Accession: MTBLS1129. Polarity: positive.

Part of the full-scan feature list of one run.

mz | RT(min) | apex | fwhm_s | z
766.973 | 4.07 | 4.5e4 | 2 | 2
614.553 | 4.07 | 4.4e4 | 2 | -
518.983 | 4.07 | 4.3e4 | 2 | -
517.987 | 4.07 | 4.3e4 | 2 | -
510.647 | 4.07 | 3.9e4 | 2 | -
618.958 | 4.07 | 3.8e4 | 2 | 1
607.168 | 4.07 | 3.8e4 | 2 | -
511.646 | 4.07 | 3.5e4 | 2 | -
626.562 | 4.07 | 3.5e4 | 2 | -
757.197 | 4.07 | 3.4e4 | 2 | -
615.557 | 4.07 | 3.1e4 | 2 | -
521.326 | 4.07 | 3.1e4 | 2 | -
522.813 | 4.07 | 3.1e4 | 2 | -
517.503 | 4.07 | 2.8e4 | 1 | -
625.558 | 4.07 | 2.8e4 | 1 | -
747.437 | 4.07 | 2.5e4 | 2 | -
774.702 | 4.07 | 2.4e4 | 1 | -
627.561 | 4.07 | 2.4e4 | 2 | -
505.978 | 4.07 | 2.2e4 | 1 | -
520.335 | 4.07 | 1.9e4 | 1 | -
528.988 | 4.08 | 7.1e4 | 2 | 2
627.185 | 4.08 | 7.0e4 | 1 | -
521.654 | 4.08 | 6.6e4 | 2 | 2
526.319 | 4.08 | 6.4e4 | 2 | 3
621.192 | 4.08 | 6.3e4 | 3 | -
784.717 | 4.08 | 6.2e4 | 2 | -
625.786 | 4.08 | 6.0e4 | 2 | -
527.672 | 4.08 | 5.4e4 | 1 | 3
526.151 | 4.08 | 4.6e4 | 2 | 2
623.758 | 4.08 | 4.6e4 | 2 | -
615.975 | 4.08 | 4.6e4 | 2 | -
520.653 | 4.08 | 4.3e4 | 3 | -
634.366 | 4.08 | 3.6e4 | 1 | -
623.160 | 4.08 | 3.3e4 | 1 | 1
776.201 | 4.08 | 2.7e4 | 1 | -
776.452 | 4.08 | 2.7e4 | 1 | -
624.974 | 4.08 | 2.6e4 | 3 | -
635.987 | 4.08 | 7.2e4 | 2 | -
794.985 | 4.08 | 6.9e4 | 2 | -
534.840 | 4.08 | 6.1e4 | 2 | 3
535.999 | 4.08 | 5.7e4 | 2 | -
529.987 | 4.08 | 5.7e4 | 2 | -
635.587 | 4.08 | 5.6e4 | 2 | -
527.508 | 4.08 | 5.2e4 | 2 | 2
795.974 | 4.08 | 5.0e4 | 2 | -
626.389 | 4.08 | 4.8e4 | 3 | -
632.564 | 4.08 | 4.1e4 | 2 | -
627.761 | 4.08 | 3.5e4 | 2 | -
633.783 | 4.08 | 3.3e4 | 3 | -
636.367 | 4.08 | 3.1e4 | 2 | -
627.382 | 4.08 | 2.7e4 | 1 | -
632.764 | 4.08 | 2.7e4 | 2 | -
631.961 | 4.08 | 2.6e4 | 1 | -
525.009 | 4.08 | 2.5e4 | 1 | -
532.826 | 4.09 | 7.4e4 | 2 | 3
532.661 | 4.09 | 7.3e4 | 2 | 3
533.657 | 4.09 | 7.1e4 | 2 | -
627.985 | 4.09 | 6.9e4 | 2 | -
644.394 | 4.09 | 6.4e4 | 1 | -
795.723 | 4.09 | 6.3e4 | 2 | -
638.804 | 4.09 | 6.3e4 | 2 | -
535.014 | 4.09 | 6.2e4 | 2 | -
532.012 | 4.09 | 6.0e4 | 2 | -
537.324 | 4.09 | 6.0e4 | 2 | 3
640.972 | 4.09 | 5.6e4 | 2 | -
628.184 | 4.09 | 5.5e4 | 2 | -
525.324 | 4.09 | 5.5e4 | 3 | -
629.992 | 4.09 | 5.3e4 | 3 | -
641.370 | 4.09 | 5.2e4 | 2 | -
532.173 | 4.09 | 5.2e4 | 2 | -
624.780 | 4.09 | 5.1e4 | 2 | -
648.598 | 4.09 | 4.9e4 | 2 | -
529.817 | 4.09 | 4.2e4 | 2 | 3
632.163 | 4.09 | 3.9e4 | 2 | 1
788.985 | 4.09 | 3.8e4 | 3 | -
644.170 | 4.09 | 3.1e4 | 1 | -
651.779 | 4.09 | 3.1e4 | 1 | -
641.570 | 4.09 | 2.7e4 | 1 | -
797.216 | 4.09 | 2.6e4 | 3 | -
758.460 | 4.09 | 2.6e4 | 3 | -
527.148 | 4.09 | 2.5e4 | 2 | -
798.471 | 4.09 | 2.4e4 | 1 | -
794.232 | 4.09 | 7.4e4 | 3 | 2
636.791 | 4.09 | 6.7e4 | 2 | -
636.988 | 4.09 | 6.6e4 | 1 | -
657.405 | 4.09 | 6.5e4 | 2 | -
539.516 | 4.09 | 6.3e4 | 2 | -
806.730 | 4.09 | 6.0e4 | 2 | -
543.339 | 4.09 | 5.8e4 | 2 | -
544.492 | 4.09 | 5.4e4 | 2 | 3
649.774 | 4.09 | 4.7e4 | 2 | -
633.587 | 4.09 | 4.2e4 | 1 | -
539.342 | 4.09 | 4.1e4 | 2 | 3
554.321 | 4.09 | 3.8e4 | 2 | -
652.980 | 4.09 | 3.5e4 | 2 | -
645.370 | 4.09 | 3.4e4 | 2 | -
660.586 | 4.09 | 3.3e4 | 2 | -
540.502 | 4.09 | 3.3e4 | 2 | -
650.379 | 4.09 | 3.1e4 | 1 | -
541.810 | 4.09 | 2.6e4 | 1 | -
799.980 | 4.09 | 2.3e4 | 2 | -
637.767 | 4.09 | 2.1e4 | 1 | -
582.356 | 4.09 | 2.1e4 | 1 | -
816.250 | 4.10 | 7.5e4 | 2 | 2
539.998 | 4.10 | 7.4e4 | 2 | 3
647.605 | 4.10 | 6.6e4 | 3 | -
658.783 | 4.10 | 6.1e4 | 2 | -
653.598 | 4.10 | 6.1e4 | 2 | -
656.412 | 4.10 | 5.9e4 | 2 | -
542.019 | 4.10 | 5.9e4 | 2 | 3
541.163 | 4.10 | 5.7e4 | 2 | -
551.831 | 4.10 | 5.6e4 | 2 | -
816.998 | 4.10 | 5.5e4 | 1 | 2
645.796 | 4.10 | 5.5e4 | 2 | -
642.191 | 4.10 | 5.3e4 | 2 | -
817.735 | 4.10 | 5.1e4 | 2 | -
542.666 | 4.10 | 5.0e4 | 3 | -
658.982 | 4.10 | 4.9e4 | 2 | -
546.845 | 4.10 | 4.9e4 | 2 | -
658.383 | 4.10 | 4.6e4 | 2 | 1
539.173 | 4.10 | 4.4e4 | 2 | 2
650.176 | 4.10 | 4.4e4 | 2 | -
661.785 | 4.10 | 4.4e4 | 2 | -
541.657 | 4.10 | 3.6e4 | 1 | -
654.177 | 4.10 | 3.3e4 | 1 | -
660.787 | 4.10 | 3.2e4 | 2 | -
810.995 | 4.10 | 3.1e4 | 2 | 2
651.978 | 4.10 | 3.0e4 | 2 | -
653.782 | 4.10 | 2.8e4 | 1 | -
662.202 | 4.10 | 7.6e4 | 2 | -
561.682 | 4.10 | 7.1e4 | 3 | -
827.253 | 4.10 | 6.5e4 | 2 | 2
558.844 | 4.10 | 6.3e4 | 2 | -
826.012 | 4.10 | 6.3e4 | 2 | 2
549.346 | 4.10 | 5.7e4 | 2 | 2
658.583 | 4.10 | 5.6e4 | 2 | -
661.985 | 4.10 | 5.5e4 | 2 | 1
548.502 | 4.10 | 5.4e4 | 2 | -
548.668 | 4.10 | 5.0e4 | 2 | -
553.172 | 4.10 | 4.8e4 | 2 | 2
547.162 | 4.10 | 4.7e4 | 2 | -
546.521 | 4.10 | 4.6e4 | 1 | 2
828.007 | 4.10 | 4.4e4 | 2 | -
553.845 | 4.10 | 3.5e4 | 2 | -
662.585 | 4.10 | 2.9e4 | 1 | -
669.588 | 4.10 | 2.9e4 | 2 | -
562.527 | 4.11 | 6.7e4 | 2 | -
671.010 | 4.11 | 6.6e4 | 2 | -
565.530 | 4.11 | 6.5e4 | 2 | -
667.006 | 4.11 | 6.1e4 | 2 | -
667.387 | 4.11 | 6.0e4 | 2 | 1
667.588 | 4.11 | 5.9e4 | 2 | -
665.220 | 4.11 | 5.7e4 | 1 | -
837.016 | 4.11 | 5.4e4 | 2 | 2
838.257 | 4.11 | 5.3e4 | 1 | 2
559.670 | 4.11 | 5.2e4 | 1 | -
674.020 | 4.11 | 4.8e4 | 3 | -
667.789 | 4.11 | 4.8e4 | 2 | -
568.173 | 4.11 | 4.2e4 | 2 | -
660.006 | 4.11 | 3.5e4 | 1 | -
671.389 | 4.11 | 3.5e4 | 1 | -
668.990 | 4.11 | 3.3e4 | 1 | -
670.589 | 4.11 | 2.4e4 | 1 | -
678.822 | 4.12 | 7.4e4 | 2 | -
670.221 | 4.12 | 7.3e4 | 2 | -
838.505 | 4.12 | 7.1e4 | 2 | -
849.769 | 4.12 | 6.8e4 | 2 | -
560.172 | 4.12 | 6.5e4 | 2 | 2
561.180 | 4.12 | 6.2e4 | 3 | -
679.814 | 4.12 | 6.1e4 | 2 | 1
566.505 | 4.12 | 5.8e4 | 2 | 3
659.803 | 4.12 | 5.7e4 | 2 | -
848.027 | 4.12 | 5.4e4 | 2 | 2
679.417 | 4.12 | 5.3e4 | 4 | -
837.769 | 4.12 | 5.3e4 | 2 | -
555.840 | 4.12 | 5.2e4 | 2 | -
682.830 | 4.12 | 5.1e4 | 2 | -
684.617 | 4.12 | 4.9e4 | 2 | -
670.410 | 4.12 | 4.9e4 | 4 | -
569.850 | 4.12 | 4.5e4 | 2 | -
562.672 | 4.12 | 4.4e4 | 1 | 3
676.191 | 4.12 | 4.4e4 | 1 | -
676.590 | 4.12 | 3.9e4 | 2 | -
850.755 | 4.12 | 3.7e4 | 1 | -
567.324 | 4.12 | 3.0e4 | 1 | -
287.177 | 4.12 | 2.8e4 | 3 | -
568.327 | 4.12 | 2.6e4 | 2 | -
570.348 | 4.12 | 7.3e4 | 2 | 3
679.024 | 4.12 | 6.5e4 | 2 | -
569.182 | 4.12 | 6.4e4 | 3 | -
568.532 | 4.12 | 6.3e4 | 2 | 3
571.865 | 4.12 | 6.2e4 | 2 | -
680.013 | 4.12 | 5.4e4 | 1 | -
560.345 | 4.12 | 5.3e4 | 2 | -
848.780 | 4.12 | 5.2e4 | 2 | -
676.393 | 4.12 | 5.1e4 | 2 | -
685.199 | 4.12 | 4.8e4 | 2 | -
859.034 | 4.12 | 4.5e4 | 1 | 2
133.085 | 4.12 | 4.2e4 | 7 | -
679.595 | 4.12 | 4.0e4 | 2 | -
583.836 | 4.12 | 3.9e4 | 2 | -
577.333 | 4.12 | 3.7e4 | 2 | -
685.397 | 4.12 | 3.6e4 | 2 | -
684.994 | 4.12 | 3.3e4 | 2 | -
570.033 | 4.12 | 3.1e4 | 1 | -
574.329 | 4.12 | 3.0e4 | 1 | -
689.398 | 4.12 | 3.0e4 | 1 | -
494.302 | 4.12 | 2.6e4 | 4 | -
472.289 | 4.12 | 2.2e4 | 3 | -
860.522 | 4.13 | 7.1e4 | 2 | -
696.432 | 4.13 | 6.7e4 | 2 | -
860.774 | 4.13 | 6.6e4 | 2 | -
687.827 | 4.13 | 6.0e4 | 2 | -
575.185 | 4.13 | 5.9e4 | 3 | 2
687.630 | 4.13 | 5.8e4 | 2 | -
243.152 | 4.13 | 5.3e4 | 8 | -
177.112 | 4.13 | 5.0e4 | 8 | -
688.821 | 4.13 | 4.8e4 | 1 | -
694.007 | 4.13 | 4.6e4 | 2 | -
584.835 | 4.13 | 4.3e4 | 2 | -
571.179 | 4.13 | 3.8e4 | 1 | -
693.803 | 4.13 | 3.4e4 | 2 | -
578.332 | 4.13 | 3.0e4 | 1 | -
353.216 | 4.13 | 2.7e4 | 6 | -
581.836 | 4.13 | 2.6e4 | 1 | -
221.138 | 4.13 | 6.9e4 | 7 | -
583.195 | 4.13 | 6.9e4 | 2 | -
265.163 | 4.13 | 5.8e4 | 7 | -
871.529 | 4.13 | 5.6e4 | 2 | -
582.186 | 4.13 | 5.5e4 | 2 | 2
870.794 | 4.13 | 5.0e4 | 2 | -
243.149 | 4.13 | 4.9e4 | 5 | -
577.856 | 4.13 | 4.8e4 | 2 | -
870.039 | 4.13 | 4.1e4 | 1 | 2
871.277 | 4.13 | 4.0e4 | 2 | 2
604.867 | 4.13 | 3.9e4 | 3 | -
702.611 | 4.13 | 3.8e4 | 2 | -
709.248 | 4.13 | 3.8e4 | 2 | -
309.191 | 4.13 | 3.6e4 | 7 | -
855.518 | 4.13 | 3.3e4 | 6 | -
698.409 | 4.13 | 3.2e4 | 2 | -
704.213 | 4.13 | 3.2e4 | 2 | -
593.372 | 4.14 | 7.5e4 | 2 | 2
591.047 | 4.14 | 6.8e4 | 2 | -
881.294 | 4.14 | 6.6e4 | 2 | 2
589.694 | 4.14 | 6.5e4 | 2 | 2
591.195 | 4.14 | 6.4e4 | 3 | -
595.847 | 4.14 | 6.3e4 | 2 | 2
882.784 | 4.14 | 6.0e4 | 2 | -
882.539 | 4.14 | 5.8e4 | 2 | -
881.547 | 4.14 | 5.7e4 | 2 | -
723.441 | 4.14 | 5.2e4 | 9 | -
705.235 | 4.14 | 4.9e4 | 1 | -
590.549 | 4.14 | 4.5e4 | 2 | -
585.687 | 4.14 | 3.9e4 | 2 | -
700.438 | 4.14 | 3.8e4 | 1 | -
199.125 | 4.14 | 3.7e4 | 7 | -
702.411 | 4.14 | 3.7e4 | 2 | -
706.414 | 4.14 | 3.5e4 | 1 | -
711.813 | 4.14 | 3.5e4 | 1 | -
599.345 | 4.14 | 3.3e4 | 2 | -
589.337 | 4.14 | 2.9e4 | 1 | -
516.315 | 4.14 | 2.7e4 | 6 | -
717.850 | 4.14 | 7.6e4 | 2 | -
719.435 | 4.14 | 7.3e4 | 2 | -
892.554 | 4.14 | 6.4e4 | 2 | -
592.361 | 4.14 | 6.4e4 | 2 | 3
892.304 | 4.14 | 6.2e4 | 2 | -
717.247 | 4.14 | 6.2e4 | 2 | -
597.198 | 4.14 | 6.1e4 | 3 | -
592.197 | 4.14 | 6.0e4 | 2 | 2
719.234 | 4.14 | 5.6e4 | 1 | -
893.540 | 4.14 | 5.5e4 | 2 | -
711.415 | 4.14 | 5.1e4 | 2 | -
719.839 | 4.14 | 4.4e4 | 2 | -
613.852 | 4.14 | 4.3e4 | 2 | -
718.051 | 4.14 | 3.8e4 | 1 | -
893.295 | 4.14 | 3.8e4 | 1 | 2
606.849 | 4.14 | 3.8e4 | 2 | -
503.307 | 4.14 | 3.6e4 | 9 | -
892.050 | 4.14 | 3.6e4 | 1 | -
899.546 | 4.14 | 2.6e4 | 3 | -
656.910 | 4.14 | 2.2e4 | 1 | -
610.855 | 4.15 | 7.6e4 | 2 | -
609.556 | 4.15 | 7.4e4 | 2 | -
727.647 | 4.15 | 7.0e4 | 2 | 1
726.056 | 4.15 | 6.1e4 | 2 | -
903.562 | 4.15 | 6.0e4 | 2 | -
904.548 | 4.15 | 5.9e4 | 2 | -
605.202 | 4.15 | 5.7e4 | 2 | -
603.694 | 4.15 | 5.7e4 | 2 | 2
728.042 | 4.15 | 5.5e4 | 2 | -
714.440 | 4.15 | 5.2e4 | 3 | -
600.050 | 4.15 | 5.2e4 | 2 | -
610.533 | 4.15 | 4.9e4 | 2 | 2
904.795 | 4.15 | 4.5e4 | 1 | -
610.354 | 4.15 | 4.4e4 | 2 | 1
612.203 | 4.15 | 4.3e4 | 2 | -
903.811 | 4.15 | 4.1e4 | 2 | -
723.048 | 4.15 | 4.0e4 | 1 | -
617.854 | 4.15 | 3.5e4 | 2 | 2
726.856 | 4.15 | 3.4e4 | 2 | -
720.619 | 4.15 | 3.1e4 | 1 | -
721.420 | 4.15 | 2.8e4 | 2 | -
612.059 | 4.15 | 2.8e4 | 1 | -
736.453 | 4.15 | 7.3e4 | 2 | 1
606.040 | 4.15 | 7.3e4 | 2 | -
735.460 | 4.15 | 6.8e4 | 2 | -
618.038 | 4.15 | 6.2e4 | 2 | -
613.203 | 4.15 | 5.9e4 | 2 | 3
737.248 | 4.15 | 5.6e4 | 2 | -
607.036 | 4.15 | 5.6e4 | 2 | -
914.568 | 4.15 | 4.9e4 | 2 | -
914.317 | 4.15 | 4.8e4 | 2 | 2
915.803 | 4.15 | 4.2e4 | 1 | -
745.460 | 4.15 | 3.6e4 | 2 | -
621.358 | 4.15 | 3.3e4 | 2 | -
620.714 | 4.16 | 6.8e4 | 2 | 2
737.046 | 4.16 | 6.7e4 | 2 | -
735.852 | 4.16 | 6.6e4 | 2 | 1
744.660 | 4.16 | 6.6e4 | 2 | -
615.386 | 4.16 | 6.6e4 | 2 | -
745.259 | 4.16 | 5.5e4 | 2 | -
744.267 | 4.16 | 5.3e4 | 2 | -
925.324 | 4.16 | 5.0e4 | 2 | 2
746.050 | 4.16 | 4.8e4 | 2 | -
625.709 | 4.16 | 4.6e4 | 2 | 2
925.573 | 4.16 | 4.6e4 | 2 | -
604.369 | 4.16 | 4.5e4 | 4 | 3
614.559 | 4.16 | 4.3e4 | 2 | -
915.557 | 4.16 | 4.3e4 | 2 | -
531.610 | 4.16 | 4.2e4 | 2 | -
530.910 | 4.16 | 3.3e4 | 1 | -
615.202 | 4.16 | 3.3e4 | 1 | -
538.045 | 4.16 | 3.2e4 | 2 | -
619.860 | 4.16 | 3.1e4 | 2 | -
740.458 | 4.16 | 3.1e4 | 2 | -
620.879 | 4.16 | 7.7e4 | 2 | 3
621.710 | 4.16 | 6.9e4 | 2 | -
753.465 | 4.16 | 6.6e4 | 2 | -
761.471 | 4.16 | 6.5e4 | 3 | -
630.073 | 4.16 | 6.5e4 | 2 | 3
753.071 | 4.16 | 5.9e4 | 2 | -
754.065 | 4.16 | 5.7e4 | 1 | -
619.207 | 4.16 | 5.6e4 | 2 | 2
754.856 | 4.16 | 5.1e4 | 2 | -
629.213 | 4.16 | 4.9e4 | 2 | -
543.625 | 4.16 | 4.9e4 | 2 | -
745.850 | 4.16 | 4.8e4 | 3 | -
543.481 | 4.16 | 4.7e4 | 2 | -
627.392 | 4.16 | 4.7e4 | 2 | 3
623.390 | 4.16 | 4.4e4 | 2 | -
544.191 | 4.16 | 4.4e4 | 2 | -
628.049 | 4.16 | 4.1e4 | 2 | 3
550.774 | 4.16 | 4.1e4 | 2 | -
629.054 | 4.16 | 4.0e4 | 2 | -
936.584 | 4.16 | 4.0e4 | 2 | -
937.818 | 4.16 | 4.0e4 | 1 | -
936.332 | 4.16 | 3.9e4 | 2 | -
743.666 | 4.16 | 3.9e4 | 2 | -
560.336 | 4.16 | 3.8e4 | 2 | -
538.327 | 4.16 | 3.8e4 | 6 | -
541.766 | 4.16 | 3.7e4 | 1 | -
926.563 | 4.16 | 3.7e4 | 2 | -
544.757 | 4.16 | 3.6e4 | 2 | -
627.863 | 4.16 | 3.6e4 | 2 | -
541.048 | 4.16 | 3.5e4 | 2 | -
544.906 | 4.16 | 3.3e4 | 2 | -
632.881 | 4.16 | 3.2e4 | 1 | -
537.191 | 4.16 | 3.2e4 | 1 | -
544.477 | 4.16 | 3.1e4 | 1 | -
541.191 | 4.16 | 2.8e4 | 2 | -
762.670 | 4.17 | 7.6e4 | 2 | -
632.715 | 4.17 | 6.6e4 | 2 | -
634.731 | 4.17 | 6.6e4 | 2 | -
761.677 | 4.17 | 6.6e4 | 2 | -
549.774 | 4.17 | 6.1e4 | 2 | -
639.057 | 4.17 | 6.1e4 | 2 | 3
634.892 | 4.17 | 6.0e4 | 2 | 3
640.218 | 4.17 | 5.6e4 | 2 | -
637.904 | 4.17 | 5.3e4 | 3 | -
549.626 | 4.17 | 5.2e4 | 2 | -
642.723 | 4.17 | 5.1e4 | 2 | 2
754.655 | 4.17 | 5.1e4 | 2 | -
761.876 | 4.17 | 4.9e4 | 2 | -
762.271 | 4.17 | 4.8e4 | 2 | -
633.719 | 4.17 | 4.5e4 | 1 | -
635.077 | 4.17 | 4.4e4 | 2 | -
762.868 | 4.17 | 4.3e4 | 2 | 1
553.625 | 4.17 | 4.3e4 | 2 | -
947.339 | 4.17 | 4.2e4 | 2 | -
752.468 | 4.17 | 4.2e4 | 2 | -
544.335 | 4.17 | 4.1e4 | 2 | -
947.586 | 4.17 | 4.0e4 | 2 | -
637.398 | 4.17 | 3.8e4 | 2 | -
948.575 | 4.17 | 3.7e4 | 2 | -
948.827 | 4.17 | 3.6e4 | 2 | -
541.612 | 4.17 | 3.5e4 | 1 | -
551.187 | 4.17 | 3.5e4 | 2 | -
758.461 | 4.17 | 3.2e4 | 3 | -
